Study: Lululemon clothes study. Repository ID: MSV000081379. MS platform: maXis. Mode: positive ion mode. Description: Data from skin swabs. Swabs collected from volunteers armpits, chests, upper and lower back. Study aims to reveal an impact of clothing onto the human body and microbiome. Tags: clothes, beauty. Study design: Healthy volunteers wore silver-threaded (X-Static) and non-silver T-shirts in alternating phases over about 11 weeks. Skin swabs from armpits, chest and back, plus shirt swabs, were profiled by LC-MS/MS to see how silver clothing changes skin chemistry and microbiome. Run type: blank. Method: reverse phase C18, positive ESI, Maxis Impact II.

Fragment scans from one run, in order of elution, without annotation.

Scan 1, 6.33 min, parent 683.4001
683.4069 (100) 637.3615 (52) 638.3650 (50) 681.4179 (47) 680.9338 (28) 449.2455 (26) 132.0764 (26) 155.1078 (23) 277.1445 (23) 205.0005 (23)

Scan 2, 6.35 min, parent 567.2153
567.2197 (100) 379.1765 (18) 283.1956 (18) 291.1435 (17) 295.1994 (16) 259.1426 (15) 202.1646 (15) 209.1701 (15) 355.2557 (14) 564.3522 (14)

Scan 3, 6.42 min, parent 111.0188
107.9286 (100)

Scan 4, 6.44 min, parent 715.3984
455.3771 (100) 456.3763 (59) 712.4742 (51) 199.1459 (42) 250.1376 (42) 311.2008 (35) 127.1138 (35) 215.1333 (34) 135.1191 (33) 281.1911 (33)

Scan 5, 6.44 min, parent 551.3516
551.3527 (100) 549.3496 (90) 333.1997 (38) 549.2953 (35) 206.1936 (32) 353.2274 (31) 217.1946 (30) 247.1314 (29) 254.1462 (28) 291.1548 (28)

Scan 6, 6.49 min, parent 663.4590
663.4623 (100) 184.0708 (53) 661.3914 (17) 661.4470 (17) 239.1384 (17) 488.3515 (16) 191.0928 (15) 209.1666 (14) 456.3577 (14) 400.2935 (12)

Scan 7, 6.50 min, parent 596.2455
163.0756 (100) 149.0584 (62) 133.0840 (49) 193.0813 (44) 162.1295 (41) 177.0881 (36) 211.0574 (31) 295.1814 (31) 105.0357 (30) 118.0791 (29)

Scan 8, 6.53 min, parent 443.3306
443.3344 (100) 441.3176 (36) 425.3261 (32) 281.1400 (18) 105.0334 (15) 125.0578 (14) 411.7625 (13) 175.1063 (12) 188.1014 (12) 273.1798 (11)

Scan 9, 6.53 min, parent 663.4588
663.4661 (100) 661.3928 (6) 137.1312 (6) 381.1757 (5) 423.2371 (5) 191.1784 (5) 348.1369 (5) 366.1363 (5) 433.2680 (5) 638.2512 (5)

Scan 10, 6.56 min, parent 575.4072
575.4132 (100) 573.4074 (8) 143.1117 (6) 125.0969 (5) 379.2154 (5) 497.3456 (5) 163.0900 (4) 334.1499 (4) 275.1886 (4) 415.2459 (4)

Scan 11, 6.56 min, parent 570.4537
553.4330 (100) 570.4597 (85) 133.0882 (69) 107.0835 (38) 95.0903 (30) 442.2060 (30) 271.2361 (29) 275.1621 (29) 386.2594 (29) 125.1347 (28)

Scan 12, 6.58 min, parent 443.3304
443.3352 (100) 153.1298 (7) 111.0839 (6) 275.0529 (6) 189.0972 (5) 307.1568 (5) 255.1666 (5) 425.3360 (5) 253.1126 (5) 83.0915 (5)

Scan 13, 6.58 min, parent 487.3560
487.3596 (100) 321.2442 (7) 114.0631 (7) 161.0945 (7) 283.2680 (7) 214.0367 (6) 303.1457 (5) 97.1009 (5) 135.1031 (5) 357.2289 (5)

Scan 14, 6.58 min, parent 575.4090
575.4118 (100) 573.3358 (9) 163.0771 (8) 524.8284 (6) 371.1801 (6) 287.2031 (6) 559.4902 (6) 541.4182 (5) 523.2009 (5) 159.1189 (5)

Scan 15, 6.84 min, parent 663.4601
663.4660 (100) 661.3989 (5) 391.2180 (4) 661.4606 (4) 278.1628 (3) 111.0335 (3) 248.1030 (3) 208.1286 (3) 464.2243 (3) 599.4117 (3)

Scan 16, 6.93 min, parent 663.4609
663.4606 (100) 661.4201 (16) 135.0798 (11) 410.6560 (11) 524.7823 (11) 660.4318 (11) 194.1250 (11) 644.4014 (11) 437.3256 (11) 99.0850 (11)

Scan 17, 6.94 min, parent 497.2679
497.2705 (100) 479.1759 (20) 123.1199 (18) 143.1210 (18) 321.1274 (18) 397.2122 (17) 181.1181 (17) 396.2007 (17) 159.1188 (16) 121.0998 (16)

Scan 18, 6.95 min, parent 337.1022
337.1009 (100) 147.1177 (16) 193.1207 (16) 335.1840 (15) 127.1071 (15) 320.2667 (15) 316.1317 (14) 335.2205 (14) 252.1375 (13) 319.2873 (13)

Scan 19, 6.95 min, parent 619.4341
619.4379 (100) 617.3954 (26) 173.1015 (19) 332.2227 (13) 409.3415 (13) 301.2898 (12) 366.2050 (12) 616.4891 (12) 193.1551 (12) 389.3138 (12)

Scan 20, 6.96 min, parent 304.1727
113.0595 (100) 289.2788 (40) 145.0693 (23) 201.1661 (23) 89.0620 (22) 107.0637 (22) 175.1433 (20) 240.0667 (20) 287.1421 (18) 127.1475 (17)

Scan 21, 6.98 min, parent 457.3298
169.0976 (100) 256.0927 (100) 135.1190 (97) 215.0018 (94) 131.0801 (92) 271.2017 (92) 226.1664 (89) 151.1472 (86) 410.3530 (86) 147.1127 (83)

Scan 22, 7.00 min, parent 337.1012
337.1035 (100) 259.8700 (30) 119.0896 (20) 128.0673 (20) 277.2197 (20) 335.1833 (20) 193.1215 (19) 319.1834 (19) 320.1947 (16) 335.2489 (15)

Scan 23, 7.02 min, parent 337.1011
337.1027 (100) 267.1600 (22) 195.0610 (21) 95.0822 (18) 275.2737 (18) 335.1816 (18) 215.1770 (15) 236.1392 (14) 319.1909 (13) 136.0930 (13)

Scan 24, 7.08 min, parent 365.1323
365.1319 (100) 250.1147 (28) 209.0433 (24) 353.1978 (23) 281.1235 (23) 363.2881 (23) 307.1917 (22) 354.1678 (22) 161.0919 (21) 343.1907 (20)

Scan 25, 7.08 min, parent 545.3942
545.3985 (100) 313.2739 (24) 149.0987 (16) 272.1245 (15) 136.0770 (14) 279.2002 (14) 231.1233 (13) 189.1140 (13) 217.0393 (13) 345.1266 (13)

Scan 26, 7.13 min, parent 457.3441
457.3492 (100) 281.2471 (21) 153.1325 (20) 168.1049 (20) 343.8071 (19) 438.3404 (19) 113.0593 (18) 123.1200 (18) 380.2202 (18) 283.1976 (17)

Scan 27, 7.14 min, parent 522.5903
522.5916 (100) 510.4160 (17) 147.1106 (16) 123.0427 (15) 179.0577 (15) 291.0498 (15) 519.3633 (15) 151.0765 (15) 181.1048 (15) 273.1636 (15)

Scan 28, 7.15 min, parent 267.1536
249.1393 (100) 115.0756 (86) 186.0180 (86) 172.1100 (82) 141.1245 (71) 207.0956 (46) 136.0329 (21)

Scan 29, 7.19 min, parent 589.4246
589.4233 (100) 411.3575 (60) 412.3643 (19) 548.5727 (18) 510.2492 (17) 179.1029 (16) 263.1263 (16) 137.0636 (15) 180.1117 (15) 317.1771 (14)

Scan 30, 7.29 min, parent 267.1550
267.1565 (100) 116.9932 (35) 189.1242 (22) 213.8674 (22) 249.1505 (18) 265.1004 (18) 228.2316 (18) 251.1611 (17) 227.8617 (15) 250.1647 (13)

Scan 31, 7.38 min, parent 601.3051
601.3108 (100) 499.2406 (26) 315.0947 (24) 259.0345 (16) 361.2367 (14) 316.1136 (13) 179.0699 (12) 291.2667 (12) 335.1398 (12) 391.3159 (12)

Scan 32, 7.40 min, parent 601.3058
601.3106 (100) 315.0971 (26) 259.0317 (18) 545.2617 (15) 499.2445 (14) 527.2354 (14) 316.0981 (9) 233.0891 (8) 240.9994 (8) 111.0754 (8)

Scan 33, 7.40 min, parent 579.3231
262.9950 (100) 180.9886 (63) 579.3267 (56) 235.0005 (39) 505.2507 (35) 216.9906 (29) 523.2696 (27) 191.0105 (26) 375.1172 (26) 162.9778 (25)

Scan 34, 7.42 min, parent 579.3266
262.9943 (100) 180.9877 (59) 579.3332 (50) 235.0002 (48) 505.2530 (39) 263.9980 (34) 523.2677 (30) 506.2571 (29) 577.4193 (27) 244.9840 (25)

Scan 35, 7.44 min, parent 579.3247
262.9938 (100) 235.0007 (57) 577.4087 (47) 216.9858 (46) 180.9883 (37) 449.1930 (31) 579.3265 (28) 506.2812 (27) 162.9753 (26) 319.0205 (19)

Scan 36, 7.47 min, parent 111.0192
99.9950 (100) 101.0112 (92) 98.0057 (89) 100.0130 (64) 88.0015 (61)

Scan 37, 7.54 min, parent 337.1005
97.0654 (100) 193.1935 (97) 321.3210 (93) 111.1025 (90) 269.2505 (90) 150.1352 (87) 319.2925 (87) 335.1798 (87) 173.1300 (84) 177.1597 (77)

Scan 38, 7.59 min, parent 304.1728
113.0609 (100) 261.9041 (27) 287.1590 (23) 288.1520 (20) 259.1712 (15) 205.8650 (9)

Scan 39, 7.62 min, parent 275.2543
257.2440 (100) 258.2443 (23) 221.1246 (22) 261.0340 (19) 257.1777 (18) 264.0025 (13)

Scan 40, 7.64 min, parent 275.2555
257.2419 (100) 275.2556 (52) 258.2460 (44) 207.1045 (23) 149.1321 (21) 206.9698 (17) 101.0634 (15) 246.0687 (5)

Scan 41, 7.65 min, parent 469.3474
469.3513 (100) 151.1449 (25) 307.3380 (25) 231.1292 (19) 157.0770 (18) 449.3827 (17) 201.1463 (16) 375.2579 (16) 456.2733 (16) 155.1025 (16)

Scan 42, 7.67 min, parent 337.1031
337.1046 (100) 241.2437 (14) 125.0966 (12) 320.2702 (11) 236.2037 (11) 303.2079 (10) 123.0426 (10) 277.1374 (9) 319.1841 (9) 104.9436 (9)

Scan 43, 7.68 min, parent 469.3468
469.3500 (100) 198.1047 (43) 203.0260 (33) 233.2138 (33) 133.0644 (30) 167.1122 (30) 169.0718 (30) 226.1306 (30) 197.1136 (29) 277.0512 (29)

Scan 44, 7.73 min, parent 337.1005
337.1032 (100) 167.1460 (20) 335.1882 (16) 211.1304 (10) 218.8683 (8)

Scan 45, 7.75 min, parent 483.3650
483.3631 (100) 481.3523 (34) 469.2829 (33) 126.1007 (27) 87.0455 (25) 217.1179 (25) 227.1315 (23) 97.0987 (22) 189.0993 (22) 312.9276 (20)

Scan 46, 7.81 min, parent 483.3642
483.3676 (100) 227.1219 (17) 207.1026 (14) 225.1106 (13) 299.2474 (13) 314.2760 (12) 228.1329 (12) 97.1061 (11) 189.1147 (11) 171.0982 (11)

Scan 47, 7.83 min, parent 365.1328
365.1327 (100) 336.1807 (25) 303.8260 (24) 363.2809 (22) 173.1647 (21) 346.1674 (21) 363.1746 (19) 158.9935 (19) 307.1466 (17) 139.9867 (15)

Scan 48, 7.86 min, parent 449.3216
449.3228 (100) 375.1924 (19) 307.1146 (17) 123.0404 (15) 232.9675 (15) 289.1095 (15) 291.0768 (14) 447.0049 (14) 389.2666 (13) 413.3401 (13)

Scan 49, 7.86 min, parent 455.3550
217.1608 (100) 123.1201 (90) 199.1497 (85) 129.0928 (77) 213.1605 (60) 216.1482 (60) 245.1475 (58) 95.0834 (56) 204.1485 (56) 299.2148 (56)

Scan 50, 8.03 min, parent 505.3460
505.3496 (100) 503.3573 (11) 147.0334 (10) 232.1175 (10) 393.3207 (10) 486.3525 (10) 98.1083 (9) 503.2876 (9) 327.2868 (9) 217.1480 (8)

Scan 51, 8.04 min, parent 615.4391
425.3383 (100) 427.3447 (55) 426.3588 (44) 613.4403 (43) 455.3385 (36) 426.3332 (36) 407.3283 (34) 359.2070 (32) 189.1136 (28) 239.1503 (27)

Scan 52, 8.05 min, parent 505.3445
505.3474 (100) 265.1462 (11) 503.3590 (10) 207.1215 (9) 297.2867 (8) 486.3788 (7) 487.3367 (7) 351.1238 (7) 261.1984 (7) 135.0984 (6)

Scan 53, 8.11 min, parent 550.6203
550.6234 (100) 298.3441 (27) 433.8976 (24) 195.1360 (21) 183.1145 (21) 548.4084 (21) 161.0991 (20) 365.3549 (20) 207.1352 (19) 151.1496 (19)

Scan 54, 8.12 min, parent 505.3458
505.3466 (100) 429.2468 (11) 487.7435 (9) 122.8655 (9) 313.2091 (8) 469.2770 (8) 503.2699 (8) 205.0793 (7) 145.0688 (7) 295.2390 (7)

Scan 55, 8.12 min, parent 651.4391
651.4410 (100) 649.4237 (19) 211.0964 (14) 466.2973 (11) 525.3555 (11) 570.6931 (11) 487.3126 (10) 491.3291 (10) 318.1698 (9) 365.1260 (9)

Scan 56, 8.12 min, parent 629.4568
355.2122 (100) 373.2220 (89) 483.3608 (80) 611.4512 (78) 313.2703 (60) 227.1266 (58) 189.1146 (48) 245.1326 (45) 213.1056 (41) 470.3528 (39)

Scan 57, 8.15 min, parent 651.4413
651.4431 (100) 113.1016 (22) 649.5154 (20) 337.0974 (20) 649.4186 (20) 505.3552 (18) 149.0614 (17) 236.1059 (17) 206.0880 (16) 372.2704 (16)

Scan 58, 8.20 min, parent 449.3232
449.3211 (100) 447.3206 (23) 115.0755 (15) 135.1145 (12) 249.0888 (12) 218.0084 (10) 419.2234 (10) 293.2143 (9) 434.3796 (8) 391.3438 (6)

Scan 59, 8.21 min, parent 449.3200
449.3222 (100) 96.1065 (20) 357.2323 (18) 414.8110 (18) 434.3589 (15) 447.2870 (15) 403.3319 (14) 239.1696 (14) 163.0719 (13) 221.1778 (13)

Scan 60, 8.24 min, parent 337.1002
298.3055 (100) 83.0842 (80) 81.0708 (78) 335.1930 (73) 99.1187 (59) 319.2659 (55) 235.2314 (53) 335.2216 (51) 255.1377 (47) 133.0851 (45)

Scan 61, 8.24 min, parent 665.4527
665.4598 (100) 663.4504 (13) 505.3499 (12) 477.3527 (9) 507.3534 (8) 211.0918 (6) 409.2108 (5) 185.1009 (5) 663.5267 (5) 389.2626 (5)

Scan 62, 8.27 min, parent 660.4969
625.4653 (100) 245.1412 (84) 387.2377 (75) 227.1286 (68) 483.3757 (62) 189.1124 (57) 369.2251 (56) 626.4745 (49) 455.3702 (47) 282.1496 (38)

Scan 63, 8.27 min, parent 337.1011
337.1043 (100) 303.2359 (19) 217.0364 (16) 298.2967 (15) 335.2171 (10) 330.7038 (4)

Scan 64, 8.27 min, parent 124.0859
124.0870 (100) 93.9576 (21)

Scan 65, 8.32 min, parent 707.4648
233.1716 (100) 175.1330 (87) 404.3251 (66) 117.0969 (64) 699.4643 (62) 143.1093 (61) 157.1157 (59) 231.1568 (56) 401.2317 (52) 123.1113 (51)

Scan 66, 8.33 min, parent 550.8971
173.1530 (100) 115.1108 (63) 426.3110 (39) 549.3668 (39) 301.2272 (38) 185.1359 (34) 219.1388 (33) 81.0312 (32) 534.3230 (32) 542.8731 (32)

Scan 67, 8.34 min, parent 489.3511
489.3580 (100) 233.1132 (94) 487.3283 (39) 187.1411 (34) 251.1263 (27) 234.1146 (26) 135.1167 (25) 355.2887 (24) 207.1010 (23) 229.1923 (21)

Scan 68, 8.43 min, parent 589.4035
589.4075 (100) 587.4369 (52) 333.1659 (31) 173.1329 (18) 214.1152 (18) 243.1311 (18) 329.3035 (17) 125.0610 (16) 442.3268 (16) 499.3765 (16)

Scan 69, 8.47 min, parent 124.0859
124.0880 (100) 123.0779 (22) 124.1163 (18) 124.1496 (14)

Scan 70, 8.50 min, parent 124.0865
124.0858 (100) 84.8670 (11)

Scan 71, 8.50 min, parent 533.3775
533.3801 (100) 151.1105 (10) 121.0602 (10) 225.1104 (9) 143.1114 (8) 530.3853 (8) 287.1520 (7) 531.3640 (7) 175.1142 (7) 249.1012 (7)

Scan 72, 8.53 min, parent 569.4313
173.1524 (100) 117.0909 (92) 175.1329 (70) 115.1109 (54) 233.1727 (53) 174.1571 (43) 232.2044 (43) 272.1936 (38) 291.2237 (36) 487.2487 (30)

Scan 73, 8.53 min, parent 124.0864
124.0863 (100) 124.1098 (16) 123.9678 (13) 124.0654 (10)

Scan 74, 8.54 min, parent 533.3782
533.3811 (100) 247.1004 (16) 495.3914 (12) 149.0469 (11) 531.3497 (10) 531.3636 (9) 257.2163 (9) 433.1857 (9) 261.1115 (8) 127.0758 (8)

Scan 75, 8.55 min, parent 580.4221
173.1525 (100) 580.4214 (54) 233.1737 (40) 159.1365 (33) 249.2023 (33) 578.3917 (32) 241.2595 (31) 577.4165 (31) 139.0527 (29) 185.1310 (29)

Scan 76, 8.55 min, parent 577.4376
115.1108 (100) 231.1982 (39) 173.1505 (28) 233.1867 (26) 271.0711 (25) 571.9191 (25) 175.1382 (20) 255.1381 (20) 356.3263 (20) 171.1447 (19)

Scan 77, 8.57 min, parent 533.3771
533.3787 (100) 193.1216 (9) 261.1687 (8) 516.4615 (7) 531.2934 (7) 239.2339 (6) 321.1970 (6) 390.1978 (6) 531.3672 (6) 501.2287 (5)

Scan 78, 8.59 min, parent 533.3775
533.3777 (100) 109.0610 (19) 198.1854 (17) 138.1355 (15) 195.1385 (15) 151.1567 (14) 498.4408 (13) 275.1212 (13) 127.1538 (12) 163.1095 (11)

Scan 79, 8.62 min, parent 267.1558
267.1522 (100) 173.1507 (35) 98.9737 (27) 184.0939 (25) 95.1054 (23) 209.1059 (14) 233.1493 (14)

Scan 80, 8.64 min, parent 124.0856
124.0865 (100) 124.0252 (17) 124.0518 (15) 123.0911 (13) 124.1140 (12) 124.1428 (8)

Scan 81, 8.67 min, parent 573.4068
573.4118 (100) 317.1727 (90) 227.1325 (27) 286.8627 (26) 318.1767 (26) 430.8805 (26) 475.8479 (26) 133.1015 (24) 241.1793 (24) 539.4744 (24)

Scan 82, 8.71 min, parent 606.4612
115.1131 (100) 117.0919 (96) 173.1531 (72) 600.4155 (52) 301.2090 (48) 255.1524 (42) 233.1735 (38) 175.1355 (35) 321.1668 (35) 81.0314 (34)

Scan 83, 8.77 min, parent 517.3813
517.3860 (100) 233.1143 (34) 515.3519 (12) 515.3828 (8) 251.1269 (8) 99.0435 (8) 347.0087 (7) 176.9932 (7) 81.0314 (7) 235.1261 (7)

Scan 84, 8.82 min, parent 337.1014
337.1035 (100) 319.2276 (9) 160.0727 (8) 335.1666 (8) 195.1618 (7) 151.0915 (7) 319.2027 (6) 277.1679 (6) 213.1174 (5) 164.1422 (5)

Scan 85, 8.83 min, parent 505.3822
505.3871 (100) 221.1577 (33) 487.2188 (30) 258.8802 (29) 503.3554 (26) 363.2735 (22) 473.3275 (21) 503.3069 (21) 309.1534 (19) 399.2241 (18)

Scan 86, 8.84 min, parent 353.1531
353.1539 (100) 351.2118 (27) 283.1746 (22) 309.2970 (21) 334.3286 (18)

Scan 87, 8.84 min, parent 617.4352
617.4409 (100) 117.0900 (48) 615.4078 (36) 331.1464 (35) 349.2647 (34) 173.1580 (29) 251.1872 (29) 343.9074 (29) 191.1156 (27) 175.1595 (27)

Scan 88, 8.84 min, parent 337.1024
337.1025 (100) 157.1006 (15) 135.1146 (13) 315.0564 (10) 320.1243 (9) 250.2439 (7)

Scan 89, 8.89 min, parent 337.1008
337.1034 (100) 127.0755 (34) 291.2531 (24) 220.8638 (19) 335.1761 (17) 236.0290 (16) 320.2164 (12) 334.8482 (9) 283.3009 (7) 216.8101 (5)

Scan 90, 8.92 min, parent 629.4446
117.0928 (100) 115.1100 (71) 173.1521 (66) 233.1728 (59) 175.1327 (59) 101.0961 (45) 591.5052 (29) 234.1806 (27) 272.6996 (27) 411.3754 (27)

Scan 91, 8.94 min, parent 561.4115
561.4133 (100) 175.1371 (24) 232.2026 (24) 271.1959 (24) 117.0947 (23) 449.3034 (23) 559.3675 (23) 95.0884 (21) 115.1078 (21) 99.0832 (21)

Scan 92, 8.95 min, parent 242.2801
209.1587 (100) 127.0736 (97) 205.1916 (78) 184.9821 (75) 123.1180 (72) 164.0783 (62)

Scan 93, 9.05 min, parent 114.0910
114.0921 (100) 102.5096 (20)

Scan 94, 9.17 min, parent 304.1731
113.0609 (100) 279.9003 (42) 261.1187 (31) 264.8779 (27) 263.8968 (26) 243.8841 (24) 192.8626 (23) 271.9185 (21) 145.0819 (20) 114.0656 (19)

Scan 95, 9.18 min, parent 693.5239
173.1553 (100) 115.1133 (36) 693.5259 (32) 685.5236 (28) 298.7430 (27) 691.5070 (27) 175.1329 (25) 620.4387 (21) 87.0460 (19) 311.2205 (19)

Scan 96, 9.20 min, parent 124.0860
124.0864 (100) 81.9555 (7)

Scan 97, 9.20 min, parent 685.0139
173.1536 (100) 115.1101 (60) 116.1158 (60) 233.1732 (54) 401.2237 (46) 231.1925 (44) 482.3732 (41) 543.3806 (41) 561.4379 (41) 232.1965 (36)

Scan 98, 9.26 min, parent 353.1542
353.1564 (100) 351.2153 (50) 173.1358 (24) 175.1357 (21) 293.1365 (16) 237.0681 (14) 288.0883 (12) 237.1417 (11) 351.1054 (10) 115.1163 (9)

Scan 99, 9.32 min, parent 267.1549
267.1562 (100) 163.1279 (36) 249.1439 (21) 80.9548 (20) 223.0806 (16) 240.1717 (15) 185.1200 (10)

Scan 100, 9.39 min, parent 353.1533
353.1524 (100) 351.2092 (43) 284.8141 (23) 351.1696 (23) 309.1586 (18) 349.2849 (17) 173.0825 (13) 279.1591 (11)

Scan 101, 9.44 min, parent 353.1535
353.1552 (100) 185.0465 (26) 135.1143 (20) 217.0330 (19) 351.2025 (16) 267.1111 (14) 293.1867 (14) 337.2211 (11) 307.2503 (9) 267.1567 (8)

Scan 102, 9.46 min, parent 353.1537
80.9489 (100) 351.2149 (100) 332.0414 (96) 334.2149 (93) 291.0803 (89) 351.1385 (85) 103.0752 (81) 292.1889 (63) 305.2017 (63) 252.9097 (56)

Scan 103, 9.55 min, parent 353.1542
353.1573 (100) 351.2169 (39) 351.1714 (25) 315.1415 (21) 121.1109 (15) 291.1860 (15) 173.1568 (15) 90.9761 (13) 236.9025 (13) 267.1184 (13)

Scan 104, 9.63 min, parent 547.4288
263.1601 (100) 547.4365 (55) 545.3631 (24) 173.1384 (16) 545.4062 (15) 247.0974 (15) 264.1616 (14) 281.1705 (14) 101.0734 (13) 124.0854 (13)

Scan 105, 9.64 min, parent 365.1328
365.1356 (100) 349.2545 (17) 244.1044 (15) 363.2010 (14) 197.0832 (11) 151.0986 (10) 224.0514 (10) 360.7874 (10) 322.1337 (9) 277.1776 (8)

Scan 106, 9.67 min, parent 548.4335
263.1608 (100) 298.3449 (76) 264.1680 (54) 173.1515 (49) 548.4368 (49) 337.1013 (41) 262.9458 (32) 100.1146 (28) 113.0593 (28) 296.3296 (28)

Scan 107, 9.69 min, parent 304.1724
113.0607 (100) 148.9642 (13) 203.8557 (13) 215.8891 (13) 269.2087 (12) 202.9015 (12) 245.8686 (11) 251.2026 (11) 285.1313 (10) 90.9761 (10)

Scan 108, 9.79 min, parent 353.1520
351.2137 (100) 173.1566 (53) 117.0860 (43) 175.1329 (42) 324.3248 (40) 140.0761 (38) 296.1547 (35) 191.0245 (33) 230.1404 (33) 307.1917 (33)

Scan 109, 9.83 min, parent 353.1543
353.1570 (100) 80.9507 (26) 338.2356 (24) 173.1566 (22) 335.2791 (21) 233.1532 (16) 351.2018 (14) 335.2134 (13) 175.1276 (13)

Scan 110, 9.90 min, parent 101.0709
101.0719 (100) 101.0353 (19)

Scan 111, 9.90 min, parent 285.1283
285.1305 (100) 261.8907 (21) 158.9657 (20) 90.9742 (19) 113.0508 (18) 241.1356 (17) 241.2439 (17) 267.1540 (16) 281.9054 (16) 225.1107 (15)

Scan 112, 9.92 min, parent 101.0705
101.0716 (100) 101.1173 (5)

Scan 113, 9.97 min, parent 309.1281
309.1303 (100) 292.9179 (20) 290.9342 (11) 176.9057 (10) 259.8611 (10) 159.8859 (10) 287.9145 (9) 242.9325 (9) 282.8457 (9) 261.8875 (9)

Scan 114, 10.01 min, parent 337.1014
337.1038 (100) 317.8940 (19) 261.8359 (15) 318.8641 (15) 298.9955 (13) 299.3641 (11) 324.9992 (11) 219.9890 (9) 262.8907 (8) 214.9145 (7)
